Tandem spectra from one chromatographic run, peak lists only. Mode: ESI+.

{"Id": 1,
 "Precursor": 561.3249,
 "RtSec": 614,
 "peak_list": [[133.0844, 5], [310.3201, 14], [469.3368, 5], [486.3533, 6], [507.8819, 7], [515.3117, 11], [516.3239, 16], [559.3834, 59], [559.5167, 29], [561.3248, 100]]}

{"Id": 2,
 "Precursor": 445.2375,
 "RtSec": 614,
 "peak_list": [[122.9132, 6], [226.1118, 4], [299.1623, 4], [337.1529, 5], [341.1873, 7], [357.1949, 5], [399.2298, 9], [400.2370, 4], [443.3276, 16], [445.2385, 100]]}

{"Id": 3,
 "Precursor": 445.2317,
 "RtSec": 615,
 "peak_list": [[90.9724, 26], [263.1172, 13], [281.0552, 10], [293.1528, 14], [375.9767, 13], [399.2336, 23], [404.9682, 15], [443.2573, 13], [443.2986, 82], [443.3341, 100]]}

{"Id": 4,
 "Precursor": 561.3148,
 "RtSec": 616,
 "peak_list": [[226.9485, 10], [239.1520, 6], [282.2796, 9], [427.2203, 7], [437.2053, 8], [494.9712, 7], [515.3237, 8], [558.3782, 9], [559.3761, 100], [559.5150, 35]]}

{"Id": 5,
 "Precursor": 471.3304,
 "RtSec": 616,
 "peak_list": [[82.9454, 6], [107.0867, 5], [229.2131, 5], [249.1380, 5], [381.2083, 4], [423.3317, 6], [429.9997, 5], [468.5379, 5], [468.9729, 6], [471.3238, 100]]}

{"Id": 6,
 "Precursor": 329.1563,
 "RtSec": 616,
 "peak_list": [[201.0692, 7], [207.1196, 5], [224.9781, 7], [225.1159, 9], [237.9640, 6], [270.9504, 6], [283.1527, 10], [327.2395, 6], [327.3809, 15], [329.1549, 100]]}

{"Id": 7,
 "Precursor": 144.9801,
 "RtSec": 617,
 "peak_list": [[121.9637, 100], [131.9588, 12], [133.9581, 3], [144.9786, 25]]}

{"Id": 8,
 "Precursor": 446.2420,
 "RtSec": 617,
 "peak_list": [[90.9732, 11], [148.1084, 14], [190.9722, 21], [329.3705, 14], [399.2343, 31], [443.2997, 26], [443.3325, 19], [444.3409, 13], [446.2450, 100]]}

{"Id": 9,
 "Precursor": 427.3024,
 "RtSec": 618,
 "peak_list": [[90.0619, 6], [90.9751, 10], [190.0434, 8], [239.1456, 6], [338.9752, 11], [361.0311, 7], [388.4502, 7], [421.8664, 7], [424.4857, 6], [427.3047, 100]]}

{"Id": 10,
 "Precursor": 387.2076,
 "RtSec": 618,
 "peak_list": [[158.9615, 37], [169.0809, 37], [218.9211, 37], [304.9756, 37], [318.9991, 30], [341.2034, 87], [359.2115, 29], [371.2235, 36], [385.2143, 40], [385.2561, 100]]}

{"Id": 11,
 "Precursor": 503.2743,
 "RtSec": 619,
 "peak_list": [[90.9734, 4], [136.0431, 5], [168.0718, 5], [226.1029, 5], [418.9846, 6], [464.9077, 5], [482.1431, 5], [500.3589, 5], [501.3464, 10], [503.2816, 100]]}

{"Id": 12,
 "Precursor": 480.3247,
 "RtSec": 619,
 "peak_list": [[98.9839, 30], [124.9370, 27], [142.9447, 12], [190.9010, 12], [209.0840, 13], [311.1359, 32], [313.1378, 13], [337.1631, 10], [478.4143, 10], [480.3249, 100]]}

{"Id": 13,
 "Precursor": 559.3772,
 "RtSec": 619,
 "peak_list": [[87.0434, 8], [101.0983, 7], [124.0826, 6], [145.0886, 8], [221.1581, 7], [227.9547, 6], [374.4276, 6], [399.2189, 6], [515.3245, 8], [559.3799, 100]]}

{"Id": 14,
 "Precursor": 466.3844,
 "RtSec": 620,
 "peak_list": [[133.0852, 75], [226.9524, 75], [235.1450, 100], [242.2959, 95], [261.0758, 75], [298.9990, 85], [307.8154, 75], [397.1265, 93], [408.2370, 75], [428.0547, 93]]}

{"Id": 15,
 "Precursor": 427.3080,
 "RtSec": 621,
 "peak_list": [[90.9752, 100], [186.9976, 68], [190.9075, 95], [231.0705, 59], [251.9917, 93], [271.2394, 56], [312.8271, 73], [312.8721, 56], [393.2163, 88], [425.2885, 61]]}

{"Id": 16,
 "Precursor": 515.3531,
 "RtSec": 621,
 "peak_list": [[87.0449, 4], [139.0723, 3], [191.9032, 4], [256.2642, 4], [444.3889, 3], [457.0341, 3], [512.5010, 6], [513.3423, 4], [513.5214, 6], [515.3541, 100]]}

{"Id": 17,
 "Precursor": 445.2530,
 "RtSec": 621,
 "peak_list": [[292.2365, 20], [301.0855, 16], [305.2158, 19], [359.0409, 25], [399.2318, 87], [443.2551, 14], [443.2991, 100], [443.3383, 46]]}

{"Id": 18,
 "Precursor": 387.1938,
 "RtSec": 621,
 "peak_list": [[200.0627, 4], [207.9670, 5], [256.0406, 4], [318.9897, 6], [341.1934, 15], [370.2931, 4], [385.2084, 8], [385.2526, 17], [385.2879, 6], [387.1970, 100]]}

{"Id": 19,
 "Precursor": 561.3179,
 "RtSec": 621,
 "peak_list": [[171.1323, 6], [282.2784, 9], [322.3394, 6], [351.1794, 7], [469.3208, 10], [515.3232, 20], [515.3614, 7], [557.3735, 7], [559.3768, 100], [559.5225, 68]]}

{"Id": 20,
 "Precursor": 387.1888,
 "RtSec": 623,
 "peak_list": [[163.0717, 16], [177.1103, 20], [218.8961, 16], [311.2115, 15], [320.9838, 14], [335.7913, 15], [341.1928, 88], [385.2136, 40], [385.2509, 86], [385.2865, 100]]}

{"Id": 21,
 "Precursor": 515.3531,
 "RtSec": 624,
 "peak_list": [[85.0992, 7], [101.0665, 7], [182.9818, 6], [191.8990, 11], [226.9548, 7], [457.3519, 10], [469.3268, 9], [512.4974, 6], [513.3398, 9], [515.3555, 100]]}

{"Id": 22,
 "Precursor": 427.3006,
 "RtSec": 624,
 "peak_list": [[80.9459, 8], [90.9760, 9], [98.9828, 13], [128.1333, 6], [273.1311, 8], [362.9690, 6], [367.9272, 9], [385.9771, 10], [424.2028, 6], [427.3008, 100]]}

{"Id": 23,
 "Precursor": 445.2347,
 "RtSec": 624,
 "peak_list": [[147.1136, 4], [174.1761, 4], [195.0613, 4], [208.9580, 6], [218.9198, 5], [397.2907, 5], [399.2358, 16], [405.9792, 4], [443.3288, 16], [445.2398, 100]]}

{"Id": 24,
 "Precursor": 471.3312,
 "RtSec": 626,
 "peak_list": [[109.0985, 9], [117.0849, 12], [121.1004, 9], [168.9823, 7], [300.9781, 11], [309.1638, 13], [333.8360, 8], [360.9478, 10], [468.5334, 8], [471.3353, 100]]}

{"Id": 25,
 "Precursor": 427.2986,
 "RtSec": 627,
 "peak_list": [[90.9766, 13], [165.0902, 7], [184.8658, 5], [190.0386, 5], [191.9042, 10], [245.0431, 9], [311.1554, 9], [369.3079, 7], [425.3334, 8], [427.3029, 100]]}

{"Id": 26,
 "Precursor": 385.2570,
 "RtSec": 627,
 "peak_list": [[87.0415, 18], [90.9739, 22], [148.9319, 17], [176.1502, 15], [219.9750, 18], [338.3443, 15], [341.1967, 21], [383.1598, 13], [383.2759, 52], [385.2533, 100]]}

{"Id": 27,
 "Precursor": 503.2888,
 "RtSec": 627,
 "peak_list": [[86.0917, 46], [158.9638, 37], [357.1968, 29], [434.0355, 29], [437.1958, 49], [457.2739, 54], [458.2935, 42], [462.9723, 31], [501.3278, 83], [501.3752, 100]]}

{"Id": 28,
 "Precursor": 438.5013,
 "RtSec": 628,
 "peak_list": [[87.0411, 5], [98.9829, 42], [177.1678, 10], [216.8880, 11], [319.1783, 9], [421.3421, 6], [438.5037, 100]]}

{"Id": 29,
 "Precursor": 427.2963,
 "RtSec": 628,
 "peak_list": [[84.0860, 5], [90.9761, 5], [190.8987, 4], [239.1567, 10], [344.9785, 6], [358.2357, 4], [358.9417, 4], [379.3649, 6], [427.3026, 100]]}

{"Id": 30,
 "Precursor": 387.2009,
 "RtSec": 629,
 "peak_list": [[297.1802, 5], [304.9791, 6], [341.1938, 6], [342.1951, 5], [344.9693, 7], [369.2276, 5], [385.1320, 5], [385.2510, 46], [385.2922, 7], [387.2007, 100]]}

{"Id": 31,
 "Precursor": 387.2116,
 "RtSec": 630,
 "peak_list": [[80.9454, 11], [251.0073, 12], [251.0831, 14], [311.2280, 18], [317.0905, 19], [318.9927, 14], [325.9071, 14], [341.1931, 38], [385.2516, 100], [385.3024, 16]]}

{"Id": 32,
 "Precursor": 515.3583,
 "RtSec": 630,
 "peak_list": [[251.1221, 5], [283.2600, 7], [284.2565, 7], [446.2372, 4], [458.9992, 6], [471.2318, 5], [481.9516, 6], [513.3332, 7], [513.4576, 8], [515.3546, 100]]}

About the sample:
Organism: Homo sapiens
MS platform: maXis impact HD
Sample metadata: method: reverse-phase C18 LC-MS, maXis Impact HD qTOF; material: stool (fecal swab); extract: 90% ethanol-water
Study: American Gut Phase 1 - Metabolomics
Keywords: human, stool, fecal, metabolome
